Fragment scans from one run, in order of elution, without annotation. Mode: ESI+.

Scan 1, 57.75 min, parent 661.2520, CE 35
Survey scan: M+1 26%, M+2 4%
peaks = [(611.3191,34),(629.2003,100),(643.2550,95)]

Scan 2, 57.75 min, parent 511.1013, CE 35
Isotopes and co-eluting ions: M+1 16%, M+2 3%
peaks = [(202.9140,7),(271.2203,8),(289.3082,7),(326.2473,4),(347.0182,100),(349.2553,5),(365.1252,7),(408.2155,10),(464.6810,4),(467.3091,13),(468.4174,4),(476.4603,5),(492.5821,44),(493.3952,20),(494.3013,17)]

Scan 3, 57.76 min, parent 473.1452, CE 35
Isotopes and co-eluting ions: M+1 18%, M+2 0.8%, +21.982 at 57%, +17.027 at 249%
peaks = [(227.2030,9),(228.2075,10),(244.8305,13),(266.2839,10),(297.2528,14),(303.2962,7),(313.0159,7),(330.2576,10),(428.4297,10),(429.1944,13),(438.3692,11),(445.8966,10),(454.5132,30),(455.3273,100),(457.0901,11)]

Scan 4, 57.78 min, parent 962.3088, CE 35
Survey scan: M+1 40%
peaks = [(349.1439,30),(386.4384,52),(519.2891,45),(519.8963,56),(528.9253,48),(637.6535,33),(799.6892,100),(813.8792,45),(835.4363,56),(873.5618,30),(943.3140,87),(944.3823,52)]

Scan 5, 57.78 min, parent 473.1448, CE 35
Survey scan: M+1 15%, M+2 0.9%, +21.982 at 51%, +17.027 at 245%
peaks = [(247.7947,18),(270.9548,16),(303.3450,18),(327.2121,13),(340.0540,18),(369.1627,18),(375.2986,10),(413.2719,15),(438.4096,34),(440.0089,13),(441.4951,16),(447.4672,13),(454.5049,15),(455.5382,100)]

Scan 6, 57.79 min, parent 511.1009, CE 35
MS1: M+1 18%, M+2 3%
peaks = [(202.9057,5),(305.1464,7),(329.6946,4),(347.1500,100),(423.6960,7),(467.2182,12),(492.2341,15),(493.0437,14),(494.2366,9)]

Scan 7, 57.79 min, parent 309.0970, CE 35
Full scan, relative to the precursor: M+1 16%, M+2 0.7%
peaks = [(146.9567,54),(147.9893,100),(165.1790,5),(181.0123,19),(235.1940,8),(291.2903,18),(292.2414,53)]

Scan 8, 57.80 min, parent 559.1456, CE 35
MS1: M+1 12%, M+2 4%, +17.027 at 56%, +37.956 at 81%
peaks = [(178.0438,12),(207.0548,9),(282.9377,13),(295.1732,13),(303.9816,14),(310.1548,9),(371.3287,27),(395.0803,57),(406.8883,22),(419.3475,15),(486.5784,13),(490.9174,12),(505.7056,11),(513.5138,23),(515.3246,26),(521.5678,14),(523.5441,13),(526.2435,32),(538.2991,13),(540.6917,42),(541.3161,100),(549.0375,12)]

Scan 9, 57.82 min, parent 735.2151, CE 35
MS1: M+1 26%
peaks = [(271.0886,100),(433.0414,5),(487.2322,4),(519.1399,62),(649.2435,9)]

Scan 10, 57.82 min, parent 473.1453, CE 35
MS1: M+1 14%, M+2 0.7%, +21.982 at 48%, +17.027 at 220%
peaks = [(151.9954,19),(256.2112,14),(288.2992,24),(295.0546,19),(324.8741,14),(345.2546,25),(348.6558,17),(350.2681,13),(353.3976,21),(371.6685,21),(389.0923,30),(412.2175,30),(418.6629,32),(429.0385,22),(444.3608,17),(454.2097,22),(455.3759,100)]

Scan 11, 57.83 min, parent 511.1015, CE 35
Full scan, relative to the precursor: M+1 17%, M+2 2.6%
peaks = [(202.9302,8),(347.1276,100),(364.9503,6),(434.1351,4),(461.4734,4),(467.2338,7),(479.3824,6),(492.2034,4),(493.3480,24)]

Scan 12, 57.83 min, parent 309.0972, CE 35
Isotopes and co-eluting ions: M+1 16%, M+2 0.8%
peaks = [(146.9750,85),(148.0256,100),(165.9397,6),(181.0085,34),(202.2293,5),(221.1600,7),(269.0871,9),(291.2385,40),(292.2893,84)]

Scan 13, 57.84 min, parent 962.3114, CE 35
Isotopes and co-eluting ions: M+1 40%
peaks = [(519.4046,62),(621.4259,26),(787.6099,49),(801.3759,48),(831.1988,100),(945.7412,59)]

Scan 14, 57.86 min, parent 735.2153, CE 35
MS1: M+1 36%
peaks = [(271.0989,100),(433.1995,5),(475.2460,4),(487.2888,5),(519.1614,58),(649.1943,9)]

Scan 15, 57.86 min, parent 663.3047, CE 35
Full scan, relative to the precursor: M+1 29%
peaks = [(448.2772,10),(474.2911,6),(492.1682,8),(506.2100,17),(587.2623,4),(595.3815,4),(613.2894,12),(627.3174,8),(631.2330,100),(644.2756,6),(645.3423,5)]

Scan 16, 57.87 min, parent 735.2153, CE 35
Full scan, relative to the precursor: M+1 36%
peaks = [(271.0998,100),(272.1983,8),(487.2516,5),(519.1641,64),(520.2567,7),(649.1380,8)]

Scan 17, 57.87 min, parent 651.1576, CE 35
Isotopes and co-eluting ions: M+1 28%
peaks = [(271.1045,100),(272.0786,16),(433.1058,4),(519.1878,68),(520.2619,18),(565.0965,7)]

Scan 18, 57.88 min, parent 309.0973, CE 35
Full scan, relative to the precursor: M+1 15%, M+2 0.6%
peaks = [(99.9671,4),(146.9908,69),(148.0292,100),(165.0347,6),(180.9963,38),(281.2382,5),(291.2476,19),(292.2432,66),(293.1231,6)]

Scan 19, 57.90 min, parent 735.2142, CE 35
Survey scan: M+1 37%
peaks = [(271.0887,100),(433.1905,5),(519.1709,57),(649.1603,8)]

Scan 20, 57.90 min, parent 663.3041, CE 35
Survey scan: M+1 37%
peaks = [(448.3554,11),(474.2948,7),(492.1664,10),(506.2408,18),(595.4040,5),(613.4138,12),(627.3108,8),(631.2750,100)]

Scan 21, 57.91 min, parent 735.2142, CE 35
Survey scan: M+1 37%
peaks = [(271.0956,100),(272.1426,7),(433.1320,4),(487.2784,5),(519.1672,65),(520.2272,8),(649.1559,10)]

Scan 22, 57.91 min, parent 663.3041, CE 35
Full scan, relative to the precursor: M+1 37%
peaks = [(448.3375,10),(474.2279,6),(492.1672,9),(506.2444,17),(587.3352,4),(613.3032,12),(627.2735,8),(631.2846,100),(632.2584,10)]

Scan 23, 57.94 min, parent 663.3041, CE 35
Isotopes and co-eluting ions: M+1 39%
peaks = [(448.3322,11),(474.3567,7),(492.2309,9),(506.2727,18),(587.4056,5),(595.3331,4),(613.2690,13),(627.2988,7),(631.2888,100)]

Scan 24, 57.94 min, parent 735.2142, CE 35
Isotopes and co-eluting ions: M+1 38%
peaks = [(271.0970,100),(272.1395,8),(433.1585,4),(487.2595,5),(519.1973,63),(520.2111,6),(649.1425,9)]

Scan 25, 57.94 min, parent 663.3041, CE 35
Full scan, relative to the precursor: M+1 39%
peaks = [(448.3544,10),(474.3451,6),(492.1841,10),(506.3131,17),(587.3212,5),(595.3872,4),(613.3277,12),(627.3466,8),(631.3138,100)]

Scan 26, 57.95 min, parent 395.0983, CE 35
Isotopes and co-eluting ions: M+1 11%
peaks = [(119.0326,6),(146.9276,100),(230.9597,8),(291.0938,13),(377.2208,18)]

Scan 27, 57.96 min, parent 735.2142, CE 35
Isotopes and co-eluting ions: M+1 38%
peaks = [(271.1179,100),(272.1534,72),(273.0775,12),(476.2251,4),(488.2749,7),(519.2104,29),(520.1945,71),(521.1567,17),(650.2163,12)]

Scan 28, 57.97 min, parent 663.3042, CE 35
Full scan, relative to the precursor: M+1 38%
peaks = [(448.4125,9),(474.3425,5),(492.2296,10),(506.2882,17),(587.4028,4),(613.3279,12),(627.3309,8),(631.3489,100)]

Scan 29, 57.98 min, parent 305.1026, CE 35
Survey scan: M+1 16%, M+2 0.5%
peaks = [(202.9673,100)]

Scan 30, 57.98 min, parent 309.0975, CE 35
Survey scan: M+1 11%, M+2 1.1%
peaks = [(146.9578,100),(164.9652,6),(205.0149,4),(205.9744,4),(213.1427,6),(273.1759,6),(281.2447,4),(291.1197,35)]

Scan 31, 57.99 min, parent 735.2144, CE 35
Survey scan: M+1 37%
peaks = [(271.0964,100),(272.1014,78),(273.1940,14),(476.1009,5),(488.2403,7),(519.1726,32),(520.1523,74),(521.1333,26),(649.6376,4),(650.3002,9),(651.1514,5)]

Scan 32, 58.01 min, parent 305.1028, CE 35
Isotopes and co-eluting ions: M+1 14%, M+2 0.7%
peaks = [(202.9842,100)]

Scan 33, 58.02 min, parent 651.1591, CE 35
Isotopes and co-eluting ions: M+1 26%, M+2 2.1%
peaks = [(271.0778,100),(433.1699,5),(475.1681,4),(519.1332,65),(565.1423,5)]

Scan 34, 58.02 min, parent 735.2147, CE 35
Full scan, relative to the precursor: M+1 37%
peaks = [(271.1242,100),(272.1313,74),(273.1843,10),(434.1467,4),(488.2436,7),(519.1932,35),(520.1639,73),(521.1787,15),(650.1803,13)]

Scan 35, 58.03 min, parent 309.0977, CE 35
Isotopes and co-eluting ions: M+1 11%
peaks = [(126.9724,5),(146.8887,100),(203.1528,7),(205.9493,7),(207.0110,4),(213.0789,10),(267.0592,4),(273.2686,8),(281.3338,8),(290.2481,8),(291.1518,64),(300.1647,13)]

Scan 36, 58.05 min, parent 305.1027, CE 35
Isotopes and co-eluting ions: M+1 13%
peaks = [(203.0166,100)]

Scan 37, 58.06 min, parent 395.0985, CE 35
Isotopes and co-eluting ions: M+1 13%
peaks = [(119.0211,5),(146.9606,100),(231.0235,10),(291.1660,9),(377.1365,15)]

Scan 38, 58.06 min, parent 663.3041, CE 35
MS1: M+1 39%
peaks = [(448.3743,4),(449.3183,6),(450.3643,7),(475.3035,5),(476.3207,5),(493.2036,6),(494.1998,8),(507.2892,10),(508.3329,15),(597.3599,5),(614.2968,5),(615.2944,15),(629.3222,10),(631.7614,11),(632.5620,40),(633.3605,100),(647.2993,5)]

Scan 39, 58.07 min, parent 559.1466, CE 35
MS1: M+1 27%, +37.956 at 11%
peaks = [(230.9456,21),(274.1964,4),(311.1998,7),(334.3714,4),(359.1962,17),(394.9248,100),(396.0658,30),(397.4504,7),(408.2595,5),(429.0979,5),(436.1539,6),(440.0985,4),(468.5717,8),(477.1656,8),(497.2319,4),(500.0699,7),(524.2084,8),(528.2812,76),(541.2245,39),(542.0415,35),(550.1317,12),(551.1286,7)]

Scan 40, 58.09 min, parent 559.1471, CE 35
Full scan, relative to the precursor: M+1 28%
peaks = [(212.9876,18),(231.0126,14),(273.2149,18),(387.2678,7),(394.8997,99),(396.1833,54),(408.4408,8),(413.1990,9),(454.4867,9),(460.4872,9),(468.3730,7),(477.9650,40),(484.4279,14),(498.3246,25),(515.4255,10),(517.4227,16),(523.3947,15),(526.9457,10),(528.2719,100),(541.2853,59),(542.3700,57),(550.3271,10)]

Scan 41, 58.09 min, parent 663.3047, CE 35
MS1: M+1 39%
peaks = [(402.3527,4),(448.2046,6),(449.3136,13),(450.3865,9),(475.2344,8),(476.3646,6),(493.1453,9),(494.1285,6),(506.3263,8),(507.2719,21),(508.3062,15),(589.3503,4),(596.2562,6),(597.2698,4),(614.3044,11),(615.3300,15),(628.2245,10),(629.3669,11),(631.4173,9),(632.3525,99),(633.3191,100),(647.2618,5)]

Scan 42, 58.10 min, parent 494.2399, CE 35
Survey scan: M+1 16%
peaks = [(149.0788,12),(204.1077,8),(223.1138,15),(255.1976,6),(272.1523,26),(312.1071,21),(331.1359,5),(353.2188,10),(378.3040,5),(387.2315,20),(389.2558,9),(458.2189,6),(476.2734,100)]

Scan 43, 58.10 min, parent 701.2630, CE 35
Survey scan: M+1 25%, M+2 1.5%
peaks = [(669.3221,100)]

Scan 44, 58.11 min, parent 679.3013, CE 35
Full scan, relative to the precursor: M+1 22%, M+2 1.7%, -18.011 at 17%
peaks = [(303.2550,7),(309.2643,5),(321.1062,7),(508.2770,6),(510.3047,5),(513.2721,6),(530.2813,6),(531.2324,10),(532.1356,5),(549.3057,5),(611.3651,12),(625.4845,10),(629.3513,28),(633.2075,8),(643.1688,38),(646.7483,10),(647.4305,46),(660.5986,35),(661.3839,100)]

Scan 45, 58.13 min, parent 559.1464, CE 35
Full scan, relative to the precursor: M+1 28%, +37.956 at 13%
peaks = [(231.0487,28),(359.0773,5),(376.9863,14),(382.8881,5),(395.1403,100),(478.2571,5),(515.2270,5),(540.5513,9),(541.2881,14)]

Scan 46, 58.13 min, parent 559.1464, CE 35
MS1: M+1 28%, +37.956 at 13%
peaks = [(231.1538,5),(394.8740,100),(396.0378,15),(425.0170,5),(459.6841,5),(466.5166,5),(479.1246,6),(480.2534,4),(487.2396,6),(515.3962,5),(528.2263,38),(536.1164,6),(541.4466,33),(542.2900,27),(550.4196,12),(551.2134,7)]

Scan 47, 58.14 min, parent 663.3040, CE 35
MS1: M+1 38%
peaks = [(449.2782,11),(450.2662,7),(475.5408,5),(493.1131,6),(494.1371,7),(506.3470,6),(507.2410,13),(508.3596,13),(589.3759,5),(597.4191,5),(605.3808,5),(614.3318,7),(615.3593,15),(628.2988,7),(629.3069,6),(631.5588,10),(632.3480,62),(633.3414,100)]

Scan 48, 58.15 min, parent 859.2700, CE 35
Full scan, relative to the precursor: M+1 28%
peaks = [(271.0853,60),(433.1721,9),(519.1761,100),(611.2721,7)]

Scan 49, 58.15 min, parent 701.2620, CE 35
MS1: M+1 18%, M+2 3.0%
peaks = [(669.4079,100)]

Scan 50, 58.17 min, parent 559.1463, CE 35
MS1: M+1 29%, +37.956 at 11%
peaks = [(230.9814,23),(311.0962,5),(358.8812,7),(376.9787,14),(395.0054,100),(540.6109,13),(541.3400,12)]

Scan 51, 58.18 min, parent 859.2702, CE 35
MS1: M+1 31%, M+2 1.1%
peaks = [(271.1496,54),(433.0869,8),(519.1752,100),(520.2892,5),(611.3033,8)]

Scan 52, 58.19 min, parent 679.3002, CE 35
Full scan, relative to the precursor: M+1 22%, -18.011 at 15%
peaks = [(303.2213,6),(434.3976,8),(508.2734,17),(510.3311,6),(513.3063,5),(514.3722,7),(522.1749,17),(530.1307,5),(531.2067,17),(532.2680,4),(549.3010,11),(603.2883,5),(611.3333,15),(625.3682,13),(629.3055,22),(633.2358,6),(642.4660,7),(643.3542,45),(647.2214,58),(660.4946,41),(661.2599,100)]

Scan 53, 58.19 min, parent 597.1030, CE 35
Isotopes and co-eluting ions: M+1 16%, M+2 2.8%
peaks = [(223.1290,89),(268.9659,8),(302.2322,14),(363.1976,10),(381.0665,21),(385.1852,4),(389.0948,24),(433.1344,100),(511.2572,11),(553.2575,83),(575.2200,6),(578.5126,28),(579.5252,17)]

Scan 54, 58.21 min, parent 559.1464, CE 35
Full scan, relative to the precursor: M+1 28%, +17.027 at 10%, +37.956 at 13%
peaks = [(230.9738,22),(376.9367,6),(394.9245,100),(509.0641,5),(540.3027,8),(541.2719,14)]

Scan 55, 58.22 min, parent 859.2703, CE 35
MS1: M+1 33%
peaks = [(271.0710,66),(433.1752,6),(519.1422,100),(520.2022,9),(611.3110,7)]

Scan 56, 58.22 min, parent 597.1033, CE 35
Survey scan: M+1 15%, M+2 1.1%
peaks = [(223.1738,54),(224.2210,6),(301.2010,8),(381.0843,10),(388.9895,16),(433.1783,100),(451.2246,7),(511.0676,5),(515.1071,5),(522.9611,4),(553.2584,85),(569.2401,6),(578.2728,7),(579.4004,16),(587.9171,5)]

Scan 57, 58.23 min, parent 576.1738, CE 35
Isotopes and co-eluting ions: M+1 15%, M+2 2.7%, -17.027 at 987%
peaks = [(359.1863,15),(383.3253,6),(395.1466,100),(408.3387,4),(409.2726,4),(431.1441,4),(486.1473,6),(495.2365,6),(512.3715,4),(530.2936,6),(539.5915,6),(547.5250,8),(553.8305,5),(557.4814,40),(558.5421,63)]

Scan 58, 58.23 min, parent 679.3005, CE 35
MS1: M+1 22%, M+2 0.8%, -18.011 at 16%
peaks = [(271.0939,5),(434.2543,8),(478.3340,5),(492.4688,6),(508.3954,7),(510.1030,8),(513.1716,11),(514.3278,5),(522.3345,10),(530.4448,10),(531.2491,24),(532.3010,7),(549.3051,13),(585.4412,5),(603.4300,8),(611.1620,8),(629.1113,23),(642.6761,5),(643.3915,34),(647.3343,41),(660.2579,29),(661.2285,100)]

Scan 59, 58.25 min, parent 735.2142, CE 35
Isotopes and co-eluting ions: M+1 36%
peaks = [(271.0693,100),(433.1854,5),(487.2180,5),(519.1522,59),(649.2208,8)]

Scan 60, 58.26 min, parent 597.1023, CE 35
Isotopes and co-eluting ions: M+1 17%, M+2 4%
peaks = [(223.1425,29),(302.1849,16),(389.1303,19),(433.1616,100),(451.2638,8),(511.1778,9),(553.2319,94),(561.1957,4),(569.4037,9),(578.3837,14),(579.3329,17)]

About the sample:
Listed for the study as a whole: Petroselinum crispum, blank sample
Instrument: LTQ-FT (Thermo Fisher Scientific)
This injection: tissue: shoot; cultivar: Paramount; treatment: cultivation shelf grown, 34S labeled; organism: Petroselinum crispum
Project: LC-MS analysis of parsley
